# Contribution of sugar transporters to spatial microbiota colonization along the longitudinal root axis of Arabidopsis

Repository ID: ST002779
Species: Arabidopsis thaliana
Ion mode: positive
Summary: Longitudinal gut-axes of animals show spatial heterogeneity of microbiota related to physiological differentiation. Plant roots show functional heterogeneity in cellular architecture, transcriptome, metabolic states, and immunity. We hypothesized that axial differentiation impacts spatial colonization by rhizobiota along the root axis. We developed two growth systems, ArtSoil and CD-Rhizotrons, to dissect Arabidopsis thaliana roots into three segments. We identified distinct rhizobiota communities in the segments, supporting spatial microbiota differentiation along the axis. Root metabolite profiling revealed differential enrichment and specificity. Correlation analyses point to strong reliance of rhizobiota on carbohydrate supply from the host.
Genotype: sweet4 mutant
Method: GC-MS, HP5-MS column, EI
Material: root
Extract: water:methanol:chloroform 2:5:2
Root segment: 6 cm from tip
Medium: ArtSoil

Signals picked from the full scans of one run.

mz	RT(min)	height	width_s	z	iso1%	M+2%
229.1	20.10	2.7e3	2	-	-	-
172.0	20.10	2.6e3	2	-	-	-
123.1	20.10	2.4e3	2	-	-	-
171.1	20.10	2.2e3	2	-	-	-
297.2	20.10	2.0e3	2	-	-	-
170.1	20.10	1.8e3	2	-	-	-
110.0	20.10	1.5e3	3	-	-	-
154.0	20.10	1.4e3	3	-	-	-
68.0	20.10	1.4e3	3	-	-	-
129.1	20.10	8.5e3	2	-	-	-
117.0	20.10	8.1e3	3	-	-	-
313.2	20.10	7.7e3	2	1	27	11
111.1	20.10	6.9e3	2	-	-	-
329.2	20.10	6.3e3	2	1	26	-
213.1	20.10	5.1e3	2	1	22	-
132.0	20.10	4.6e3	2	-	-	-
156.0	20.10	3.4e3	2	-	-	-
112.1	20.10	3.1e3	2	-	-	-
157.0	20.10	3.0e3	2	-	-	-
82.0	20.10	2.9e3	2	-	-	-
109.0	20.10	2.9e3	2	-	-	-
99.0	20.10	2.5e3	3	-	-	-
246.1	20.10	2.5e3	2	-	-	-
215.1	20.10	2.0e3	2	-	-	-
116.0	20.10	1.7e3	4	-	-	-
238.1	20.10	1.4e3	3	-	-	-
81.0	20.11	3.0e3	3	-	-	-
169.1	20.11	2.9e3	2	-	-	-
72.0	20.11	2.4e3	5	-	-	-
173.0	20.11	2.4e3	2	-	-	-
469.4	20.11	1.8e3	2	-	-	-
146.1	20.11	1.7e3	1	-	-	-
204.1	20.11	8.3e3	4	-	-	-
185.0	20.11	5.2e3	2	1	18	17
150.0	20.11	2.0e3	4	-	-	-
386.3	20.11	1.8e3	2	1	35	15
367.3	20.11	1.7e3	2	-	-	-
137.1	20.11	1.6e3	2	-	-	-
296.2	20.11	1.9e3	1	-	-	-
203.0	20.11	1.5e3	3	-	-	-
363.1	20.13	2.0e3	2	1	34	-
197.0	20.15	1.5e3	2	-	-	-
97.0	20.16	1.6e3	1	-	-	-
221.0	20.33	3.3e3	2	-	-	-
295.0	20.33	1.4e3	2	-	-	-
97.0	20.43	1.9e3	10	-	-	-
356.1	20.44	1.5e3	2	-	-	-
361.1	20.44	1.5e3	3	-	-	-
399.3	20.45	3.0e3	2	1	31	-
242.1	20.51	3.4e3	2	-	-	-
243.0	20.51	1.9e3	2	-	-	-
361.1	20.51	3.5e3	2	-	-	-
314.1	20.51	2.7e3	1	-	-	-
362.1	20.51	1.5e3	2	-	-	-
271.0	20.51	1.4e3	2	-	-	-
389.0	20.52	1.5e3	2	-	-	-
156.0	20.53	1.5e3	5	-	-	-
373.0	20.53	1.6e3	2	1	37	-
451.1	20.53	2.5e3	2	1	47	28
179.0	20.53	2.1e3	2	-	-	-
348.1	20.54	2.1e3	2	1	37	-
259.1	20.54	1.7e3	2	-	-	-
83.1	20.57	6.9e3	2	-	-	-
82.0	20.57	1.9e3	3	-	-	-
111.0	20.57	1.9e3	2	-	-	-
112.1	20.57	1.2e4	2	-	-	-
70.1	20.57	1.2e4	2	-	-	-
84.1	20.57	5.3e3	2	-	-	-
297.2	20.57	2.7e3	2	1	22	-
166.0	20.57	2.6e3	2	-	-	-
125.0	20.57	2.6e3	2	-	-	-
157.0	20.57	2.3e3	4	-	-	-
138.0	20.57	1.4e3	2	-	-	-
71.1	20.57	1.2e4	2	-	-	-
113.1	20.57	5.9e3	2	-	-	-
98.0	20.57	4.5e3	2	-	-	-
143.1	20.57	4.3e3	2	-	-	-
139.1	20.57	3.3e3	2	-	-	-
203.1	20.57	2.8e3	2	-	-	-
158.1	20.57	2.3e3	2	-	-	-
121.0	20.57	1.9e3	2	-	-	-
184.0	20.57	1.8e3	2	-	-	-
315.1	20.58	1.5e3	3	-	-	-
117.0	20.58	5.7e3	2	-	-	-
169.0	20.58	2.9e3	2	-	-	-
271.1	20.58	2.4e3	2	1	29	25
243.0	20.58	2.1e3	2	-	-	-
116.0	20.58	2.4e3	2	-	-	-
161.0	20.58	2.0e3	2	-	-	-
155.0	20.62	1.3e3	8	-	-	-
144.0	20.64	1.7e3	2	-	-	-
127.9	20.64	1.5e3	2	-	-	-
169.0	20.66	3.4e3	2	-	-	-
143.0	20.66	2.2e3	2	-	-	-
160.0	20.66	1.9e3	2	-	-	-
451.2	20.66	1.4e3	2	-	-	-
271.1	20.66	3.2e3	2	1	28	-
243.1	20.66	2.4e3	2	-	-	-
333.1	20.66	2.3e3	2	-	-	-
245.1	20.66	2.2e3	2	1	26	28
189.0	20.67	2.3e3	3	-	-	-
494.2	20.67	2.1e3	2	-	-	-
305.1	20.67	1.6e3	2	-	-	-
230.0	20.67	1.3e3	2	-	-	-
231.0	20.67	1.3e3	3	-	-	-
319.1	20.67	2.1e3	3	-	-	-
145.0	20.71	4.1e3	3	-	-	-
201.0	20.71	1.4e3	2	-	-	-
117.0	20.71	9.1e3	2	1	13	-
129.0	20.71	5.0e3	2	-	-	-
132.0	20.71	5.0e3	2	-	-	-
440.4	20.71	1.5e3	1	1	38	-
363.1	20.71	1.3e3	2	-	-	-
425.4	20.72	4.3e3	2	1	38	15
265.0	20.73	5.3e3	2	1	31	-
370.1	20.73	3.9e3	2	-	-	-
399.0	20.73	2.9e3	2	1	43	-
339.0	20.73	2.5e3	2	-	-	-
403.0	20.73	2.0e3	2	1	31	-
417.0	20.73	1.9e3	2	1	41	-
359.0	20.73	1.6e3	2	1	32	-
535.0	20.73	1.5e3	2	1	46	-
369.1	20.74	9.4e3	2	-	-	-
267.0	20.74	9.3e3	2	1	29	-
327.0	20.74	7.6e3	2	1	29	-
401.0	20.74	6.3e3	2	1	39	-
415.1	20.74	6.1e3	2	1	44	-
505.2	20.74	5.8e3	2	1	42	23
325.0	20.74	4.1e3	2	1	35	-
279.1	20.74	3.5e3	2	-	-	-
206.0	20.74	2.5e3	3	-	-	-
371.1	20.74	2.4e3	2	1	30	21
489.1	20.74	2.3e3	2	1	43	-
475.0	20.74	2.0e3	2	1	43	-
413.0	20.74	1.9e3	1	1	36	-
460.9	20.74	2.0e3	2	1	48	-
251.0	20.74	1.7e3	2	-	-	-
458.9	20.74	1.3e3	2	1	47	-
531.3	20.74	1.3e3	2	-	-	-
361.2	20.84	5.0e3	2	1	35	24
204.1	20.85	7.5e3	3	-	-	-
206.0	20.85	1.5e3	2	-	-	-
318.1	20.85	1.4e3	24	-	-	-
315.1	20.92	1.9e3	2	-	-	-
169.0	20.92	4.2e3	2	-	-	-
362.1	20.93	3.9e3	1	-	-	-
196.0	20.93	3.2e3	2	-	-	-
319.1	20.93	1.5e3	2	-	-	-
361.2	20.93	9.7e3	2	-	-	-
243.1	20.93	3.1e3	2	1	22	29
271.1	20.93	2.4e3	2	1	28	18
363.2	20.93	2.0e3	1	1	21	-
451.1	20.98	3.1e3	2	1	36	22
373.0	20.98	1.3e3	2	-	-	-
156.0	20.98	1.8e3	3	-	-	-
187.0	20.98	1.7e3	2	-	-	-
312.0	21.00	1.4e3	2	-	-	-
361.1	21.00	3.9e3	2	1	36	23
271.0	21.00	1.5e3	2	-	-	-
225.0	21.00	1.4e3	2	1	26	-
169.0	21.04	2.9e3	2	-	-	-
243.0	21.04	1.5e3	2	-	-	-
315.1	21.05	3.0e3	2	1	25	19
299.0	21.05	2.9e3	2	1	29	20
352.1	21.05	1.5e3	2	-	-	-
197.0	21.05	2.4e3	2	-	-	-
295.0	21.10	1.9e3	2	1	24	-
221.0	21.10	3.4e3	2	-	-	-
154.1	21.11	1.7e3	2	-	-	-
71.1	21.11	6.4e3	2	-	-	-
98.0	21.11	4.9e3	2	-	-	-
143.0	21.11	4.1e3	2	-	-	-
81.0	21.11	4.0e3	2	-	-	-
70.1	21.11	4.0e3	2	-	-	-
112.1	21.11	3.6e3	2	-	-	-
157.0	21.11	3.2e3	2	-	-	-
156.1	21.11	2.6e3	2	-	-	-
215.1	21.11	2.4e3	2	-	-	-
137.0	21.11	1.7e3	2	-	-	-
171.0	21.11	1.6e3	2	-	-	-
138.0	21.11	1.5e3	2	-	-	-
201.1	21.11	1.1e4	2	1	24	-
341.2	21.11	8.2e3	2	1	28	-
129.0	21.11	7.6e3	2	-	-	-
117.0	21.11	7.4e3	2	-	-	-
97.0	21.11	7.2e3	2	-	-	-
83.1	21.11	7.2e3	2	-	-	-
111.1	21.11	6.9e3	2	-	-	-
213.1	21.11	5.8e3	2	1	18	-
357.3	21.11	5.7e3	2	1	29	-
247.1	21.11	5.5e3	2	1	23	-
145.0	21.11	5.2e3	2	-	-	-
85.1	21.11	5.1e3	2	-	-	-
95.0	21.11	5.1e3	2	-	-	-
139.1	21.11	3.6e3	2	-	-	-
132.0	21.11	3.6e3	2	-	-	-
109.1	21.11	3.4e3	2	-	-	-
84.0	21.11	3.4e3	2	-	-	-
82.0	21.11	3.3e3	2	-	-	-
113.0	21.11	3.0e3	2	-	-	-
246.1	21.11	2.6e3	2	-	-	-
229.1	21.11	2.5e3	2	-	-	-
172.0	21.11	2.5e3	1	-	-	-
325.2	21.11	2.3e3	2	1	28	-
123.0	21.11	2.3e3	2	-	-	-
266.1	21.11	2.2e3	2	-	-	-
231.1	21.11	2.2e3	1	-	-	-
288.1	21.11	1.6e3	1	-	-	-
228.1	21.11	1.4e3	2	-	-	-
230.0	21.11	1.3e3	2	-	-	-
159.0	21.12	3.4e3	2	1	19	-
99.0	21.12	2.8e3	2	-	-	-
497.4	21.12	2.1e3	1	1	32	13
170.1	21.12	1.9e3	2	-	-	-
173.0	21.12	1.8e3	2	-	-	-
395.3	21.12	1.5e3	2	-	-	-
68.0	21.12	1.5e3	2	-	-	-
185.0	21.12	1.8e3	2	-	-	-
129.0	21.19	9.1e3	3	-	-	-
169.1	21.19	4.3e3	3	-	-	-
229.1	21.19	4.2e3	3	-	-	-
82.0	21.19	4.0e3	3	-	-	-
99.1	21.19	3.5e3	3	-	-	-
215.1	21.19	3.1e3	3	1	23	-
68.0	21.19	1.8e3	3	-	-	-
93.0	21.19	1.6e3	7	-	-	-
184.0	21.19	1.4e3	4	-	-	-
341.3	21.19	1.2e4	3	1	28	-
97.0	21.19	9.8e3	3	-	-	-
117.0	21.19	9.4e3	3	-	-	-
83.1	21.19	9.1e3	3	-	-	-
71.1	21.19	8.9e3	3	-	-	-
213.1	21.19	7.6e3	2	1	21	-
145.1	21.19	7.1e3	2	-	-	-
159.0	21.19	6.6e3	2	1	19	-
247.1	21.19	6.6e3	2	1	22	-
98.1	21.19	6.2e3	3	-	-	-
132.0	21.19	6.1e3	3	-	-	-
70.1	21.19	5.4e3	3	-	-	-
139.1	21.19	5.1e3	3	-	-	-
113.1	21.19	4.8e3	2	-	-	-
143.0	21.19	4.4e3	3	1	18	-
109.1	21.19	4.3e3	3	-	-	-
231.1	21.19	3.9e3	2	-	-	-
172.1	21.19	3.6e3	2	-	-	-
228.1	21.19	3.2e3	2	-	-	-
171.0	21.19	2.9e3	2	-	-	-
497.4	21.19	2.3e3	3	1	39	14
110.1	21.19	2.2e3	3	-	-	-
138.0	21.19	2.1e3	2	-	-	-
116.0	21.19	1.8e3	4	-	-	-
198.1	21.19	1.6e3	3	-	-	-
114.0	21.19	1.3e3	3	-	-	-
140.0	21.19	1.3e3	3	-	-	-
111.1	21.19	1.2e4	3	-	-	-
357.3	21.19	8.2e3	3	1	28	12
95.1	21.19	6.6e3	3	-	-	-
85.1	21.19	6.5e3	3	-	-	-
112.1	21.19	4.8e3	3	-	-	-
246.1	21.19	4.8e3	2	-	-	-
81.0	21.19	4.6e3	4	-	-	-
84.0	21.19	4.5e3	3	-	-	-
91.0	21.19	4.2e3	4	-	-	-
157.0	21.19	3.8e3	3	-	-	-
173.0	21.19	3.7e3	3	-	-	-
67.0	21.19	3.6e3	4	-	-	-
123.1	21.19	3.5e3	3	-	-	-
266.2	21.19	3.0e3	3	-	-	-
325.2	21.19	2.7e3	3	-	-	-
170.0	21.19	2.6e3	3	-	-	-
154.0	21.19	2.5e3	3	-	-	-
137.0	21.19	2.1e3	3	-	-	-
230.1	21.19	1.7e3	3	-	-	-
356.2	21.19	1.6e3	4	-	-	-
340.3	21.19	1.6e3	3	-	-	-
257.1	21.19	1.5e3	3	-	-	-
128.0	21.19	1.4e3	4	-	-	-
158.0	21.19	1.3e3	8	-	-	-
199.0	21.19	1.3e3	3	-	-	-
154.1	21.20	2.5e3	3	-	-	-
211.0	21.20	1.7e3	4	-	-	-
141.1	21.20	1.5e3	4	-	-	-
243.0	21.20	1.3e3	4	-	-	-
395.4	21.20	2.3e3	2	-	-	-
315.0	21.20	1.9e3	3	1	34	-
155.0	21.20	1.7e3	4	-	-	-
203.0	21.20	1.6e3	4	-	-	-
118.0	21.21	1.5e3	3	-	-	-
185.1	21.21	7.8e3	2	1	18	14
156.1	21.21	4.5e3	3	-	-	-
414.3	21.21	2.5e3	2	-	-	-
72.0	21.21	2.4e3	4	-	-	-
150.0	21.21	1.8e3	5	-	-	-
324.2	21.21	3.5e3	2	-	-	-
125.1	21.21	2.3e3	4	-	-	-
332.0	21.33	2.1e3	2	-	-	-
361.1	21.35	2.1e3	4	-	-	-
324.1	21.35	1.6e3	2	-	-	-
362.1	21.35	1.4e3	2	-	-	-
243.0	21.35	1.4e3	3	-	-	-
67.0	21.35	1.8e3	2	-	-	-
239.1	21.39	5.3e3	2	1	20	-
204.1	21.40	1.1e4	2	-	-	-
179.0	21.40	2.3e3	3	-	-	-
206.0	21.40	1.7e3	3	-	-	-
265.0	21.46	4.9e3	2	-	-	-
145.0	21.46	3.3e3	2	-	-	-
403.0	21.46	2.1e3	2	-	-	-
280.1	21.46	2.1e3	2	-	-	-
460.9	21.46	1.6e3	2	-	-	-
369.1	21.46	9.7e3	2	1	36	26
267.0	21.46	9.4e3	2	1	30	-
327.0	21.46	6.7e3	2	-	-	-
401.0	21.46	5.4e3	2	1	43	-
325.0	21.46	4.0e3	2	-	-	-
205.0	21.46	3.9e3	2	-	-	-
279.0	21.46	3.9e3	2	-	-	-
339.0	21.46	2.9e3	2	1	36	-
399.0	21.46	2.6e3	2	1	40	-
328.0	21.46	2.5e3	2	-	-	-
489.1	21.46	1.9e3	2	1	45	-
206.0	21.46	1.8e3	4	-	-	-
265.9	21.46	1.6e3	2	-	-	-
475.0	21.46	1.6e3	2	-	-	-
353.0	21.46	1.5e3	2	-	-	-
296.1	21.47	7.2e3	2	-	-	-
415.0	21.47	6.3e3	2	1	43	-
505.2	21.47	5.9e3	2	1	32	20
297.1	21.47	4.0e3	2	1	22	-
417.0	21.47	2.0e3	2	-	-	-
359.0	21.47	1.9e3	2	-	-	-
577.2	21.47	1.7e3	2	1	54	-
325.9	21.47	1.6e3	2	-	-	-
413.0	21.47	1.6e3	1	-	-	-
137.0	21.60	2.4e3	2	-	-	-
297.0	21.60	1.5e3	2	-	-	-
361.2	21.61	2.0e3	3	-	-	-
357.1	21.61	1.9e3	2	1	28	-
158.9	21.61	1.4e3	3	-	-	-
257.0	21.61	1.3e3	3	-	-	-
239.0	21.61	2.4e3	2	-	-	-
189.0	21.61	2.6e3	4	-	-	-
291.1	21.61	1.7e3	2	1	27	-
103.0	21.62	7.3e3	3	-	-	-
197.0	21.62	5.4e3	2	1	22	-
143.0	21.62	2.6e3	2	-	-	-
259.0	21.62	2.1e3	2	-	-	-
157.0	21.62	2.1e3	3	-	-	-
306.1	21.62	2.0e3	2	-	-	-
129.0	21.62	1.1e4	2	-	-	-
169.0	21.62	2.7e3	3	-	-	-
233.0	21.62	2.5e3	2	-	-	-
231.1	21.62	2.3e3	2	-	-	-
243.0	21.62	2.3e3	2	-	-	-
320.1	21.62	1.9e3	2	-	-	-
203.0	21.62	1.8e3	3	-	-	-
345.1	21.62	1.8e3	2	-	-	-
232.0	21.62	1.7e3	2	-	-	-
246.1	21.62	1.4e3	2	-	-	-
218.1	21.62	9.3e3	2	-	-	-
318.1	21.62	7.3e3	2	-	-	-
289.1	21.62	5.9e3	2	1	26	-
305.1	21.62	5.5e3	2	-	-	-
433.2	21.62	4.6e3	2	-	-	-
319.1	21.62	4.2e3	2	-	-	-
219.1	21.62	4.0e3	2	-	-	-
343.1	21.62	3.0e3	2	-	-	-
293.1	21.62	2.8e3	2	1	28	-
434.2	21.62	2.5e3	2	-	-	-
199.0	21.62	1.8e3	2	-	-	-
271.0	21.62	1.7e3	3	-	-	-
435.2	21.62	1.5e3	2	1	27	-
307.1	21.62	1.4e3	2	1	27	-
593.3	21.62	1.3e3	1	1	58	-
171.0	21.62	1.3e3	2	-	-	-
273.0	21.62	1.3e3	2	-	-	-
245.0	21.62	1.3e3	2	-	-	-
230.1	21.63	3.4e3	2	-	-	-
569.3	21.63	1.5e3	1	1	40	24
227.0	21.70	1.3e3	2	-	-	-
156.0	21.78	1.8e3	25	-	-	-
204.1	21.79	5.6e3	2	-	-	-
295.1	21.83	1.9e3	2	-	-	-
189.0	21.94	5.4e3	2	-	-	-
157.0	21.94	4.7e3	2	-	-	-
130.0	21.94	4.0e3	2	-	-	-
89.0	21.94	3.9e3	2	-	-	-
116.0	21.94	2.6e3	4	-	-	-
252.1	21.94	2.6e3	2	-	-	-
161.0	21.94	2.5e3	4	-	-	-
251.0	21.94	2.3e3	3	-	-	-
246.1	21.94	1.6e3	2	-	-	-
198.9	21.94	1.3e3	2	-	-	-
159.0	21.94	1.3e3	2	-	-	-
117.0	21.94	9.4e3	2	1	16	-
309.1	21.94	7.7e3	2	1	28	16
219.1	21.94	7.3e3	2	1	25	-
319.1	21.94	6.6e3	2	1	32	20
229.1	21.94	5.2e3	2	-	-	-
232.1	21.94	5.1e3	2	-	-	-
